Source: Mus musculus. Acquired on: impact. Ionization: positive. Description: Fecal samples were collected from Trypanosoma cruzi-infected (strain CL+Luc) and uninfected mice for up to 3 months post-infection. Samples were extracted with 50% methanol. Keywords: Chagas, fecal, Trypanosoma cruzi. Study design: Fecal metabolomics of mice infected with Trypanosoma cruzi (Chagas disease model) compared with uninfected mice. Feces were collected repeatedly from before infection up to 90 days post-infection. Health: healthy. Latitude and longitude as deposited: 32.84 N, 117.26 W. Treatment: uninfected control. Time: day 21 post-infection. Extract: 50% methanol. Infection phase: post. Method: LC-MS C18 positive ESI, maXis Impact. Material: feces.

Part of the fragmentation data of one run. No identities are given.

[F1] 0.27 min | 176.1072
mz <- c(70.072, 72.087, 84.050, 86.066, 98.065, 113.076, 114.059, 116.076, 130.103, 159.082)
h <- c(1.00, 0.03, 0.03, 0.04, 0.07, 0.24, 0.04, 0.09, 0.12, 0.07)

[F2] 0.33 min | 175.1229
mz <- c(70.071, 84.966, 98.065, 98.981, 102.976, 116.077, 130.102, 131.008, 159.083, 175.126)
h <- c(1.00, 0.67, 0.13, 0.13, 0.09, 0.11, 0.20, 0.12, 0.10, 0.09)

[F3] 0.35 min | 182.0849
mz <- c(91.060, 95.054, 105.049, 107.054, 119.054, 123.049, 131.023, 136.080, 147.048, 162.998)
h <- c(1.00, 0.42, 0.13, 0.20, 0.73, 0.46, 0.10, 0.91, 0.09, 0.10)

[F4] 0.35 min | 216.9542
mz <- c(84.965, 100.996, 101.013, 126.977, 128.992, 142.039, 144.988, 158.932, 162.998, 190.992)
h <- c(1.00, 0.15, 0.16, 0.23, 0.17, 0.20, 0.27, 0.35, 0.36, 0.21)

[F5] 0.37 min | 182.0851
mz <- c(77.044, 91.060, 95.055, 105.050, 107.054, 118.069, 119.054, 123.049, 131.023, 136.080)
h <- c(0.06, 1.00, 0.42, 0.09, 0.21, 0.07, 0.49, 0.39, 0.09, 0.58)

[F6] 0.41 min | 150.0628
mz <- c(68.989, 82.019, 84.050, 86.999, 88.000, 96.994, 100.031, 105.009, 110.014, 128.024)
h <- c(0.26, 0.13, 0.29, 1.00, 0.15, 0.36, 0.21, 0.58, 0.33, 0.39)

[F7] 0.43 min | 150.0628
mz <- c(68.988, 82.020, 84.050, 86.998, 96.993, 105.009, 110.014, 123.019, 128.023, 146.032)
h <- c(0.32, 0.22, 0.40, 1.00, 0.41, 0.75, 0.49, 0.29, 0.56, 0.19)

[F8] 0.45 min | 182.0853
mz <- c(91.060, 95.054, 105.050, 107.055, 118.071, 119.054, 123.049, 131.023, 136.080, 147.049)
h <- c(1.00, 0.38, 0.13, 0.14, 0.05, 0.55, 0.42, 0.06, 0.58, 0.05)

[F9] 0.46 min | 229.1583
mz <- c(70.072, 98.999, 100.081, 116.075, 142.091, 187.015, 196.064, 205.022, 227.142, 229.159)
h <- c(0.21, 0.12, 0.17, 0.18, 0.99, 0.18, 0.14, 0.12, 0.13, 1.00)

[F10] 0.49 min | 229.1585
mz <- c(70.072, 96.086, 100.081, 116.075, 131.024, 142.091, 187.012, 205.024, 227.143, 229.158)
h <- c(0.27, 0.10, 0.34, 0.11, 0.19, 1.00, 0.18, 0.18, 0.14, 0.89)

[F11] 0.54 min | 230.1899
mz <- c(70.072, 72.051, 84.087, 98.980, 100.081, 114.095, 142.091, 143.025, 177.029, 205.022)
h <- c(0.21, 0.08, 0.12, 0.07, 0.84, 0.12, 1.00, 0.09, 0.08, 0.08)

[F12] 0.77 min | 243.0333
mz <- c(84.085, 134.065, 162.059, 163.062, 172.012, 190.021, 208.035, 236.025, 238.006, 241.158)
h <- c(0.08, 0.24, 1.00, 0.09, 0.16, 0.19, 0.17, 0.11, 0.10, 0.18)

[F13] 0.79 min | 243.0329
mz <- c(116.054, 134.064, 151.064, 162.059, 172.011, 190.022, 200.005, 208.033, 218.016, 226.040)
h <- c(0.10, 0.23, 0.10, 1.00, 0.14, 0.19, 0.13, 0.12, 0.11, 0.10)

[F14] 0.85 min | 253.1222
mz <- c(84.088, 120.086, 136.079, 137.051, 150.058, 162.060, 165.060, 178.054, 234.956, 238.007)
h <- c(0.14, 0.18, 0.31, 1.00, 0.26, 0.16, 0.17, 0.17, 0.28, 0.30)

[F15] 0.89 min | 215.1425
mz <- c(70.072, 72.086, 84.085, 84.964, 86.103, 98.980, 116.075, 117.079, 158.928, 169.064)
h <- c(0.21, 0.26, 0.09, 0.24, 0.10, 0.07, 1.00, 0.07, 0.07, 0.06)

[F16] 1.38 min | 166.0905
mz <- c(84.966, 95.054, 102.976, 103.059, 105.050, 117.062, 120.086, 121.090, 133.985, 142.988)
h <- c(0.63, 0.06, 0.14, 0.51, 0.12, 0.07, 1.00, 0.07, 0.12, 0.14)

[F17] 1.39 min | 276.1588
mz <- c(86.103, 132.106, 136.080, 143.122, 198.935, 216.946, 234.956, 235.955, 236.952, 252.967)
h <- c(0.08, 0.07, 0.19, 0.11, 0.28, 0.35, 1.00, 0.10, 0.12, 0.12)

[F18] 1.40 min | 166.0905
mz <- c(84.966, 102.978, 103.059, 105.050, 115.974, 117.063, 120.086, 133.986, 142.992, 156.978)
h <- c(1.00, 0.11, 0.75, 0.16, 0.08, 0.09, 0.67, 0.12, 0.08, 0.07)

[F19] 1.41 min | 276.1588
mz <- c(84.085, 86.100, 132.107, 136.080, 198.935, 216.945, 234.955, 235.957, 236.953, 252.966)
h <- c(0.08, 0.08, 0.08, 0.20, 0.23, 0.26, 1.00, 0.08, 0.08, 0.15)

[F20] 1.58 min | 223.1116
mz <- c(72.087, 84.964, 103.058, 120.086, 121.089, 130.090, 156.982, 158.974, 174.989, 176.984)
h <- c(0.06, 0.06, 0.17, 1.00, 0.08, 0.06, 0.07, 0.06, 0.10, 0.06)

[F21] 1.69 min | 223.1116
mz <- c(103.059, 107.067, 108.073, 120.086, 121.089, 156.980, 169.067, 184.973, 185.087, 186.092)
h <- c(0.09, 0.13, 0.45, 1.00, 0.07, 0.09, 0.09, 0.07, 0.19, 0.35)

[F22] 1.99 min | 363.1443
mz <- c(86.041, 110.076, 132.082, 232.109, 260.108, 278.119, 279.121, 304.096, 305.096, 338.921)
h <- c(0.10, 0.06, 0.06, 0.07, 0.23, 0.26, 0.07, 1.00, 0.09, 0.08)

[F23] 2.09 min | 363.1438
mz <- c(86.041, 141.069, 150.062, 176.071, 260.107, 278.117, 279.124, 304.097, 305.099, 337.210)
h <- c(0.11, 0.04, 0.08, 0.06, 0.34, 0.31, 0.07, 1.00, 0.15, 0.07)

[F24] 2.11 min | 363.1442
mz <- c(86.040, 113.076, 167.112, 205.102, 260.106, 261.109, 278.116, 304.097, 305.099, 337.207)
h <- c(0.12, 0.08, 0.08, 0.06, 0.34, 0.06, 0.38, 1.00, 0.22, 0.09)

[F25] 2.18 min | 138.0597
mz <- c(78.040, 79.048, 80.054, 94.035, 96.050, 106.035, 108.049, 111.037, 124.044, 138.060)
h <- c(0.35, 0.23, 0.03, 0.02, 0.16, 0.04, 0.12, 0.04, 0.09, 1.00)

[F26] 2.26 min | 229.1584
mz <- c(69.077, 70.071, 72.088, 86.102, 87.107, 110.076, 116.076, 123.047, 149.067, 174.990)
h <- c(0.10, 0.39, 0.08, 0.68, 0.04, 0.03, 1.00, 0.06, 0.04, 0.06)

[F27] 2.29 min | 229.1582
mz <- c(70.071, 72.087, 84.087, 86.102, 110.077, 116.075, 117.078, 123.049, 156.978, 174.990)
h <- c(0.33, 0.21, 0.03, 0.69, 0.04, 1.00, 0.03, 0.05, 0.02, 0.04)

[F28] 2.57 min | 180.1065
mz <- c(103.059, 104.056, 105.050, 120.085, 132.048, 141.107, 156.979, 160.044, 174.990, 176.985)
h <- c(0.51, 0.22, 0.09, 1.00, 0.24, 0.11, 0.12, 0.22, 0.23, 0.14)

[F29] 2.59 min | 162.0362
mz <- c(89.044, 106.071, 107.052, 116.054, 117.059, 133.057, 134.064, 144.049, 145.056, 146.066)
h <- c(0.35, 0.07, 0.09, 1.00, 0.12, 0.08, 0.27, 0.71, 0.13, 0.05)

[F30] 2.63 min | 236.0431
mz <- c(133.057, 134.065, 144.049, 161.052, 162.059, 163.062, 178.053, 192.037, 202.019, 220.031)
h <- c(0.13, 0.16, 0.23, 0.19, 1.00, 0.09, 0.14, 0.10, 0.14, 0.17)
